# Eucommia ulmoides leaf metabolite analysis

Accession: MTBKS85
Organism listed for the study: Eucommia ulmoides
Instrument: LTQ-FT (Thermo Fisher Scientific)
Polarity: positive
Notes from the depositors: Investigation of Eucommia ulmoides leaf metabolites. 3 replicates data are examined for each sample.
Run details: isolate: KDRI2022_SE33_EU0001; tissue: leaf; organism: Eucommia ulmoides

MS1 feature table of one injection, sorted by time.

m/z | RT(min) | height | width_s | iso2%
684.257 | 6.37 | 3.4e4 | 16 | -
705.185 | 6.37 | 2.5e4 | 18 | -
504.193 | 6.40 | 7.1e4 | 11 | -
685.241 | 6.40 | 6.8e4 | 16 | 9
505.177 | 6.40 | 5.9e4 | 11 | -
326.116 | 6.40 | 4.3e4 | 9 | -
509.148 | 6.40 | 4.0e4 | 13 | -
667.229 | 6.40 | 3.9e4 | 11 | -
1027.357 | 6.40 | 3.9e4 | 16 | -
363.069 | 6.40 | 3.1e4 | 9 | -
523.187 | 6.40 | 2.8e4 | 18 | -
671.201 | 6.40 | 2.8e4 | 13 | -
525.122 | 6.40 | 2.6e4 | 11 | -
522.185 | 6.40 | 1.7e4 | 19 | -
811.273 | 6.40 | 1.6e4 | 9 | -
522.194 | 6.40 | 1.5e4 | 22 | -
503.209 | 6.40 | 1.5e4 | 6 | -
707.189 | 6.42 | 5.4e4 | 22 | -
666.245 | 6.42 | 2.5e4 | 13 | -
347.095 | 6.42 | 2.3e4 | 11 | -
342.132 | 6.42 | 2.0e4 | 11 | -
343.115 | 6.42 | 2.0e4 | 10 | -
649.191 | 6.42 | 1.7e4 | 11 | -
361.134 | 6.42 | 1.5e4 | 9 | -
342.137 | 6.42 | 1.5e4 | 11 | -
847.294 | 6.42 | 1.5e4 | 14 | -
388.182 | 6.42 | 1.4e4 | 8 | -
685.209 | 6.42 | 1.4e4 | 14 | -
1369.472 | 6.42 | 1.3e4 | 16 | -
325.110 | 6.47 | 5.1e4 | 16 | -
707.210 | 6.47 | 3.9e4 | 22 | -
322.149 | 6.47 | 2.8e4 | 8 | -
289.092 | 6.47 | 1.3e4 | 8 | -
864.320 | 6.47 | 1.3e4 | 23 | -
1026.372 | 6.50 | 2.0e4 | 18 | -
1028.360 | 6.50 | 1.5e4 | 16 | -
527.159 | 6.53 | 7.8e4 | 12 | -
1045.388 | 6.53 | 3.5e4 | 14 | -
689.212 | 6.53 | 2.7e4 | 18 | -
1386.498 | 6.53 | 2.0e4 | 12 | -
522.195 | 6.53 | 1.5e4 | 9 | -
1049.339 | 6.56 | 4.2e4 | 17 | -
385.132 | 6.56 | 3.4e4 | 13 | -
1031.329 | 6.56 | 1.6e4 | 12 | -
1046.331 | 6.59 | 1.9e4 | 10 | -
869.277 | 6.59 | 1.6e4 | 12 | -
386.166 | 6.59 | 1.4e4 | 5 | -
407.116 | 6.62 | 2.3e4 | 8 | -
404.107 | 6.62 | 1.8e4 | 6 | -
875.273 | 6.62 | 1.7e4 | 14 | -
704.213 | 6.65 | 3.4e4 | 16 | -
385.124 | 6.65 | 3.2e4 | 11 | -
234.097 | 6.65 | 3.1e4 | 9 | -
719.222 | 6.65 | 1.8e4 | 17 | -
554.160 | 6.65 | 1.7e4 | 11 | -
256.079 | 6.65 | 1.5e4 | 15 | -
533.155 | 6.69 | 3.9e4 | 12 | -
479.134 | 6.69 | 2.0e4 | 17 | -
1101.696 | 6.69 | 1.7e4 | 20 | -
404.108 | 6.74 | 4.0e4 | 11 | -
299.134 | 6.74 | 3.0e4 | 8 | -
321.116 | 6.77 | 4.3e4 | 12 | -
316.160 | 6.77 | 3.3e4 | 12 | -
663.232 | 6.77 | 2.7e4 | 18 | -
346.169 | 6.77 | 2.4e4 | 11 | -
526.166 | 6.77 | 2.1e4 | 11 | -
697.224 | 6.77 | 1.7e4 | 11 | -
439.106 | 6.77 | 1.5e4 | 15 | -
377.042 | 6.77 | 1.4e4 | 8 | -
204.087 | 6.77 | 1.4e4 | 8 | -
329.144 | 6.80 | 5.6e4 | 10 | -
351.118 | 6.80 | 3.0e4 | 10 | -
291.068 | 6.80 | 2.6e4 | 8 | -
346.163 | 6.80 | 2.6e4 | 10 | -
351.123 | 6.80 | 1.9e4 | 10 | -
329.142 | 6.80 | 1.6e4 | 10 | -
649.253 | 6.80 | 1.5e4 | 9 | -
693.211 | 6.80 | 1.4e4 | 10 | -
693.243 | 6.83 | 7.4e4 | 12 | -
372.150 | 6.83 | 5.6e4 | 8 | -
633.186 | 6.83 | 4.9e4 | 11 | -
367.100 | 6.83 | 4.9e4 | 8 | -
377.106 | 6.83 | 4.4e4 | 8 | -
628.230 | 6.83 | 3.7e4 | 11 | -
619.206 | 6.83 | 3.5e4 | 8 | -
263.017 | 6.83 | 3.3e4 | 11 | -
380.032 | 6.83 | 3.2e4 | 32 | -
688.288 | 6.83 | 3.2e4 | 12 | -
679.264 | 6.83 | 2.9e4 | 9 | -
307.043 | 6.83 | 2.8e4 | 9 | -
810.401 | 6.83 | 2.1e4 | 11 | -
288.069 | 6.83 | 1.9e4 | 11 | -
649.159 | 6.83 | 1.6e4 | 8 | -
233.063 | 6.87 | 7.6e4 | 5 | -
286.113 | 6.87 | 5.2e4 | 11 | -
235.181 | 6.87 | 4.1e4 | 19 | -
457.117 | 6.87 | 4.0e4 | 7 | -
309.998 | 6.87 | 3.5e4 | 28 | -
247.043 | 6.87 | 3.5e4 | 15 | -
527.159 | 6.87 | 3.4e4 | 7 | -
233.059 | 6.87 | 3.2e4 | 7 | -
522.203 | 6.87 | 2.7e4 | 9 | -
233.062 | 6.87 | 2.3e4 | 7 | -
264.071 | 6.87 | 1.5e4 | 13 | -
286.108 | 6.87 | 1.4e4 | 9 | -
810.416 | 6.90 | 6.1e4 | 22 | -
490.177 | 6.90 | 3.3e4 | 13 | -
495.132 | 6.90 | 2.4e4 | 15 | -
321.116 | 6.92 | 5.4e4 | 11 | -
316.160 | 6.92 | 4.1e4 | 5 | -
330.140 | 6.92 | 2.9e4 | 7 | -
337.090 | 6.92 | 2.0e4 | 9 | -
589.196 | 6.95 | 2.0e4 | 11 | -
573.214 | 6.98 | 5.6e4 | 12 | -
624.234 | 6.98 | 3.3e4 | 14 | -
589.245 | 6.98 | 2.8e4 | 10 | -
311.995 | 6.98 | 2.0e4 | 21 | -
509.307 | 7.01 | 4.1e4 | 8 | -
359.765 | 7.01 | 3.2e4 | 10 | -
583.189 | 7.05 | 5.2e4 | 6 | -
583.176 | 7.05 | 4.8e4 | 8 | -
557.199 | 7.05 | 2.2e4 | 8 | -
380.027 | 7.05 | 1.7e4 | 10 | -
667.257 | 7.09 | 3.3e4 | 9 | -
555.204 | 7.09 | 3.1e4 | 9 | -
603.201 | 7.09 | 1.7e4 | 16 | -
543.192 | 7.12 | 2.6e4 | 14 | -
494.133 | 7.12 | 2.5e4 | 10 | -
291.105 | 7.12 | 2.4e4 | 7 | -
356.119 | 7.12 | 1.3e4 | 9 | -
261.095 | 7.15 | 2.9e4 | 13 | -
379.039 | 7.15 | 1.8e4 | 32 | -
609.294 | 7.15 | 1.5e4 | 42 | -
611.241 | 7.23 | 2.6e4 | 13 | -
376.035 | 7.23 | 2.2e4 | 126 | -
235.177 | 7.25 | 3.5e4 | 13 | -
351.165 | 7.28 | 7.1e4 | 16 | -
308.001 | 7.28 | 4.9e4 | 41 | -
380.032 | 7.28 | 4.6e4 | 24 | -
1123.679 | 7.28 | 4.6e4 | 37 | 26
309.998 | 7.28 | 4.4e4 | 20 | -
609.256 | 7.28 | 4.3e4 | 148 | 56
365.106 | 7.28 | 4.0e4 | 12 | -
376.029 | 7.28 | 3.3e4 | 132 | -
378.026 | 7.28 | 2.8e4 | 130 | -
360.150 | 7.28 | 2.7e4 | 35 | -
633.248 | 7.28 | 2.7e4 | 16 | -
810.373 | 7.28 | 1.8e4 | 406 | -
368.189 | 7.28 | 1.7e4 | 19 | -
235.181 | 7.30 | 5.8e4 | 6 | -
389.121 | 7.30 | 5.2e4 | 16 | -
373.138 | 7.30 | 5.1e4 | 21 | -
368.182 | 7.30 | 2.4e4 | 17 | -
718.350 | 7.30 | 2.3e4 | 15 | -
333.155 | 7.30 | 1.7e4 | 16 | -
351.157 | 7.30 | 1.3e4 | 17 | -
701.323 | 7.33 | 4.4e4 | 13 | -
723.305 | 7.35 | 6.2e4 | 15 | -
523.134 | 7.35 | 3.0e4 | 16 | -
715.264 | 7.35 | 2.0e4 | 15 | -
373.152 | 7.35 | 1.8e4 | 15 | -
311.995 | 7.35 | 1.6e4 | 13 | -
373.143 | 7.40 | 4.1e4 | 19 | -
235.181 | 7.42 | 7.0e4 | 52 | -
377.042 | 7.45 | 2.4e4 | 20 | -
261.109 | 7.50 | 2.8e4 | 9 | -
365.106 | 7.52 | 2.6e4 | 23 | -
235.181 | 7.55 | 4.9e4 | 6 | -
235.177 | 7.63 | 3.2e4 | 12 | -
407.043 | 7.63 | 2.6e4 | 6 | -
810.901 | 7.63 | 2.0e4 | 349 | -
235.181 | 7.65 | 4.2e4 | 6 | -
581.139 | 7.65 | 3.0e4 | 27 | -
587.156 | 7.65 | 1.6e4 | 21 | -
235.181 | 7.76 | 4.1e4 | 6 | -
565.174 | 7.76 | 2.8e4 | 37 | -
404.035 | 7.76 | 1.7e4 | 8 | -
379.039 | 7.76 | 1.6e4 | 21 | -
807.064 | 7.87 | 4.6e4 | 41 | -
309.998 | 7.87 | 4.2e4 | 13 | -
308.021 | 7.87 | 2.4e4 | 18 | -
404.035 | 7.87 | 2.1e4 | 23 | -
423.008 | 7.87 | 1.5e4 | 13 | -
402.088 | 7.87 | 1.5e4 | 21 | -
408.047 | 7.87 | 1.4e4 | 18 | -
438.981 | 7.87 | 1.4e4 | 26 | -
380.032 | 7.90 | 3.7e4 | 23 | -
261.103 | 7.90 | 3.5e4 | 28 | -
215.016 | 7.90 | 3.1e4 | 28 | -
377.042 | 7.90 | 2.9e4 | 28 | -
261.106 | 7.90 | 2.7e4 | 27 | -
256.043 | 7.90 | 1.8e4 | 23 | -
283.090 | 7.90 | 1.6e4 | 15 | -
453.135 | 7.98 | 4.7e4 | 23 | -
380.032 | 8.01 | 3.2e4 | 13 | -
521.209 | 8.01 | 1.7e4 | 16 | -
557.030 | 8.03 | 1.5e4 | 38 | -
309.998 | 8.06 | 3.6e4 | 11 | -
423.008 | 8.09 | 1.7e4 | 13 | -
683.110 | 8.09 | 1.5e4 | 27 | -
